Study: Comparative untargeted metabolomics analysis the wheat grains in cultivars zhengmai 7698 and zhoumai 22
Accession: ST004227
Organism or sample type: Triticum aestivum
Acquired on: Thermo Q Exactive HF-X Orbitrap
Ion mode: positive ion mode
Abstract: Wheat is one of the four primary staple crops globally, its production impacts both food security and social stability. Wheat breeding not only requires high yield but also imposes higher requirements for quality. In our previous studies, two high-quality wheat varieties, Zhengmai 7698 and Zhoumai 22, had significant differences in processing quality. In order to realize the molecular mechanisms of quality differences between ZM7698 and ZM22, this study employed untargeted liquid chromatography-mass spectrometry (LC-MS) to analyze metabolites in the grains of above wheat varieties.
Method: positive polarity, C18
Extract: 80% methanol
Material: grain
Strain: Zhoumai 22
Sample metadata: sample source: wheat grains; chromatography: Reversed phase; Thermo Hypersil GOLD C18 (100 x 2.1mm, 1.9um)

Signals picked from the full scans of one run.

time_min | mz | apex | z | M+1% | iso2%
9.63 | 858.258 | 5.1e6 | - | - | -
9.63 | 300.963 | 4.9e6 | - | - | -
9.64 | 257.251 | 1.7e7 | - | - | -
9.64 | 256.008 | 1.2e7 | - | - | -
9.64 | 388.291 | 7.9e6 | - | - | -
9.64 | 275.237 | 7.5e6 | - | - | -
9.64 | 256.515 | 6.4e6 | - | - | -
9.64 | 530.493 | 5.4e6 | 2 | 100 | -
9.64 | 254.248 | 5.4e6 | - | - | -
9.64 | 387.286 | 5.3e6 | - | - | -
9.64 | 256.522 | 5.2e6 | - | - | -
9.64 | 277.956 | 4.8e6 | - | - | -
9.64 | 319.272 | 4.7e6 | - | - | -
9.64 | 262.272 | 4.5e6 | - | - | -
9.64 | 326.237 | 4.2e6 | - | - | -
9.64 | 257.260 | 2.5e7 | - | - | -
9.64 | 408.203 | 9.4e6 | - | - | -
9.64 | 294.220 | 5.6e6 | - | - | -
9.64 | 790.558 | 5.1e6 | - | - | -
9.65 | 221.634 | 6.7e6 | - | - | -
9.65 | 255.173 | 6.0e6 | - | - | -
9.65 | 297.290 | 4.4e6 | - | - | -
9.66 | 104.107 | 1.4e7 | - | - | -
9.66 | 257.360 | 6.1e6 | - | - | -
9.66 | 496.284 | 4.6e6 | - | - | -
9.67 | 427.303 | 1.6e7 | 1 | 18 | -
9.67 | 608.522 | 1.3e7 | 1 | 44 | -
9.67 | 376.318 | 9.7e6 | - | - | -
9.67 | 432.785 | 6.9e6 | 2 | 45 | -
9.67 | 617.915 | 4.8e6 | - | - | -
9.67 | 1196.874 | 4.0e6 | - | - | -
9.68 | 323.196 | 1.8e7 | 1 | 18 | -
9.68 | 279.232 | 1.5e7 | - | - | -
9.68 | 340.357 | 9.7e6 | - | - | -
9.69 | 362.339 | 8.9e6 | 1 | 26 | -
9.69 | 267.156 | 5.1e6 | - | - | -
9.69 | 465.334 | 4.3e6 | - | - | -
9.70 | 782.500 | 4.7e6 | - | - | -
9.70 | 960.594 | 4.1e6 | - | - | -
9.70 | 227.115 | 3.8e6 | - | - | -
9.71 | 501.376 | 7.8e6 | - | - | -
9.71 | 301.214 | 7.7e6 | - | - | -
9.71 | 485.360 | 5.6e6 | 1 | 34 | -
9.72 | 299.196 | 1.6e7 | 1 | 20 | -
9.72 | 979.574 | 8.5e6 | 1 | 45 | -
9.72 | 411.263 | 4.8e6 | 2 | 63 | -
9.73 | 808.575 | 1.8e7 | - | - | -
9.73 | 796.546 | 1.4e7 | - | - | -
9.73 | 413.324 | 9.6e6 | 1 | 25 | -
9.73 | 325.205 | 8.8e6 | 1 | 20 | -
9.73 | 762.592 | 8.3e6 | - | - | -
9.73 | 746.567 | 7.6e6 | - | - | -
9.73 | 367.183 | 5.8e6 | - | - | -
9.73 | 435.171 | 5.5e6 | - | - | -
9.73 | 197.079 | 4.9e6 | - | - | -
9.73 | 1025.571 | 4.9e6 | - | - | -
9.73 | 498.901 | 4.1e6 | - | - | -
9.73 | 629.475 | 4.0e6 | - | - | -
9.74 | 107.064 | 2.5e7 | - | - | -
9.74 | 744.553 | 2.1e7 | 1 | 43 | -
9.74 | 107.067 | 1.9e7 | - | - | -
9.74 | 107.176 | 1.4e7 | - | - | -
9.74 | 133.035 | 1.3e7 | - | - | -
9.74 | 158.964 | 1.0e7 | - | - | -
9.74 | 107.178 | 9.7e6 | - | - | -
9.74 | 851.549 | 8.4e6 | 1 | 46 | -
9.74 | 306.279 | 6.6e6 | - | - | -
9.74 | 817.544 | 6.4e6 | 1 | 53 | -
9.74 | 107.287 | 4.6e6 | - | - | -
9.74 | 111.021 | 4.1e6 | - | - | -
9.74 | 294.939 | 3.9e6 | - | - | -
9.75 | 490.287 | 2.7e7 | 2 | 59 | -
9.75 | 326.305 | 2.5e7 | 1 | 22 | -
9.75 | 780.550 | 1.5e7 | - | - | -
9.75 | 958.646 | 1.4e7 | 1 | 56 | -
9.75 | 288.922 | 1.2e7 | - | - | -
9.75 | 756.553 | 1.2e7 | 1 | 52 | -
9.75 | 1031.588 | 1.0e7 | 1 | 56 | -
9.75 | 163.013 | 8.9e6 | - | - | -
9.75 | 259.245 | 8.4e6 | - | - | -
9.75 | 220.935 | 7.7e6 | - | - | -
9.75 | 643.527 | 7.2e6 | 1 | 43 | 20
9.75 | 369.297 | 7.2e6 | - | - | -
9.75 | 782.484 | 6.7e6 | - | - | -
9.75 | 362.926 | 6.2e6 | - | - | -
9.75 | 167.023 | 4.7e6 | - | - | -
9.75 | 133.003 | 4.3e6 | - | - | -
9.75 | 301.075 | 4.3e6 | - | - | -
9.75 | 215.126 | 4.2e6 | - | - | -
9.75 | 397.292 | 4.1e6 | - | - | -
9.75 | 103.007 | 3.8e6 | - | - | -
9.76 | 591.496 | 1.9e7 | 1 | 44 | 7
9.76 | 868.530 | 9.9e6 | 1 | 38 | -
9.76 | 141.031 | 9.2e6 | - | - | -
9.76 | 782.636 | 7.2e6 | - | - | -
9.76 | 754.538 | 6.4e6 | - | - | -
9.76 | 413.266 | 5.8e6 | - | - | -
9.76 | 933.714 | 5.0e6 | - | - | -
9.76 | 809.582 | 4.9e6 | 1 | 43 | -
9.76 | 911.729 | 4.1e6 | - | - | -
9.76 | 479.312 | 4.1e6 | - | - | -
9.76 | 482.298 | 4.1e6 | - | - | -
9.77 | 595.285 | 2.3e7 | 1 | 32 | -
9.77 | 617.267 | 1.9e7 | 1 | 26 | -
9.77 | 457.350 | 1.1e7 | - | - | -
9.77 | 393.297 | 9.2e6 | - | - | -
9.77 | 846.549 | 7.3e6 | 1 | 44 | -
9.77 | 560.520 | 6.9e6 | - | - | -
9.77 | 538.538 | 6.3e6 | - | - | -
9.77 | 545.402 | 6.2e6 | 1 | 34 | -
9.77 | 647.558 | 6.0e6 | 1 | 52 | -
9.77 | 445.271 | 5.5e6 | - | - | -
9.77 | 653.475 | 4.5e6 | - | - | -
9.77 | 685.254 | 4.4e6 | - | - | -
9.78 | 351.230 | 1.4e7 | - | - | -
9.78 | 429.373 | 9.1e6 | 1 | 34 | -
9.78 | 373.211 | 6.4e6 | - | - | -
9.78 | 521.345 | 4.6e6 | - | - | -
9.78 | 569.381 | 4.5e6 | - | - | -
9.79 | 399.259 | 9.4e6 | - | - | -
9.79 | 612.325 | 7.8e6 | - | - | -
9.79 | 327.221 | 6.4e6 | - | - | -
9.79 | 505.205 | 6.0e6 | - | - | -
9.79 | 311.219 | 5.3e6 | - | - | -
9.80 | 490.893 | 1.8e7 | 2 | 52 | -
9.80 | 325.755 | 1.4e7 | 2 | 36 | -
9.80 | 350.257 | 1.2e7 | - | - | -
9.80 | 375.248 | 6.9e6 | - | - | -
9.80 | 489.241 | 4.2e6 | - | - | -
9.81 | 683.543 | 1.6e7 | 1 | 60 | -
9.81 | 696.508 | 1.5e7 | 1 | 45 | -
9.81 | 416.313 | 1.3e7 | - | - | -
9.81 | 300.961 | 1.3e7 | - | - | -
9.81 | 265.245 | 1.3e7 | - | - | -
9.81 | 399.326 | 1.2e7 | - | - | -
9.81 | 1222.890 | 7.4e6 | - | - | -
9.82 | 466.391 | 2.6e7 | 2 | 91 | -
9.82 | 304.164 | 2.5e7 | - | - | -
9.82 | 607.027 | 2.2e7 | 2 | 78 | -
9.82 | 631.527 | 1.3e7 | - | - | -
9.82 | 239.237 | 1.1e7 | - | - | -
9.83 | 281.984 | 2.3e7 | - | - | -
9.83 | 304.595 | 9.9e6 | - | - | -
9.83 | 305.291 | 9.4e6 | - | - | -
9.83 | 630.922 | 8.8e6 | 2 | 77 | -
9.83 | 271.263 | 7.5e6 | - | - | -
9.83 | 282.570 | 1.6e7 | - | - | -
9.83 | 185.173 | 1.2e7 | - | - | -
9.83 | 283.247 | 9.6e6 | - | - | -
9.83 | 266.248 | 6.5e6 | - | - | -
9.83 | 221.227 | 4.6e6 | - | - | -
9.84 | 195.175 | 2.3e7 | - | - | -
9.84 | 125.096 | 1.9e7 | - | - | -
9.84 | 123.117 | 1.7e7 | - | - | -
9.84 | 198.222 | 1.5e7 | - | - | -
9.84 | 1304.921 | 1.1e7 | 1 | 74 | -
9.84 | 105.070 | 9.2e6 | - | - | -
9.84 | 136.120 | 8.2e6 | - | - | -
9.84 | 140.888 | 7.6e6 | - | - | -
9.85 | 181.159 | 2.0e7 | - | - | -
9.85 | 221.626 | 2.0e7 | - | - | -
9.85 | 153.127 | 1.7e7 | - | - | -
9.85 | 205.195 | 1.6e7 | - | - | -
9.85 | 1043.704 | 9.2e6 | - | - | -
9.85 | 485.264 | 8.6e6 | - | - | -
9.85 | 394.331 | 6.1e6 | - | - | -
9.85 | 563.794 | 5.6e6 | - | - | -
9.85 | 191.180 | 2.7e7 | 1 | 22 | -
9.85 | 107.086 | 1.6e7 | - | - | -
9.85 | 139.112 | 1.6e7 | - | - | -
9.85 | 151.148 | 1.1e7 | - | - | -
9.85 | 302.849 | 9.7e6 | - | - | -
9.85 | 305.297 | 7.5e6 | - | - | -
9.86 | 439.222 | 2.8e7 | - | - | -
9.86 | 221.631 | 2.6e7 | - | - | -
9.86 | 209.190 | 2.3e7 | - | - | -
9.86 | 723.661 | 1.8e7 | 2 | 55 | -
9.86 | 167.143 | 1.7e7 | - | - | -
9.86 | 574.536 | 1.6e7 | 2 | 95 | -
9.86 | 281.018 | 1.4e7 | - | - | -
9.86 | 283.548 | 1.2e7 | - | - | -
9.86 | 1303.917 | 1.0e7 | - | - | -
9.86 | 304.587 | 1.0e7 | - | - | -
9.86 | 794.612 | 9.5e6 | - | - | -
9.86 | 576.038 | 9.1e6 | - | - | -
9.86 | 140.885 | 7.5e6 | - | - | -
9.87 | 223.206 | 1.4e7 | - | - | -
9.87 | 165.164 | 1.2e7 | - | - | -
9.87 | 137.132 | 1.1e7 | - | - | -
9.87 | 352.252 | 1.1e7 | - | - | -
9.87 | 282.578 | 7.1e6 | - | - | -
9.87 | 429.373 | 5.6e6 | - | - | -
9.87 | 179.180 | 4.2e6 | - | - | -
9.88 | 111.081 | 1.9e7 | - | - | -
9.88 | 109.065 | 1.3e7 | - | - | -
9.88 | 442.892 | 1.2e7 | - | - | -
9.88 | 321.239 | 6.3e6 | - | - | -
9.88 | 723.160 | 2.3e7 | - | - | -
9.88 | 575.537 | 7.9e6 | - | - | -
9.88 | 782.526 | 7.7e6 | - | - | -
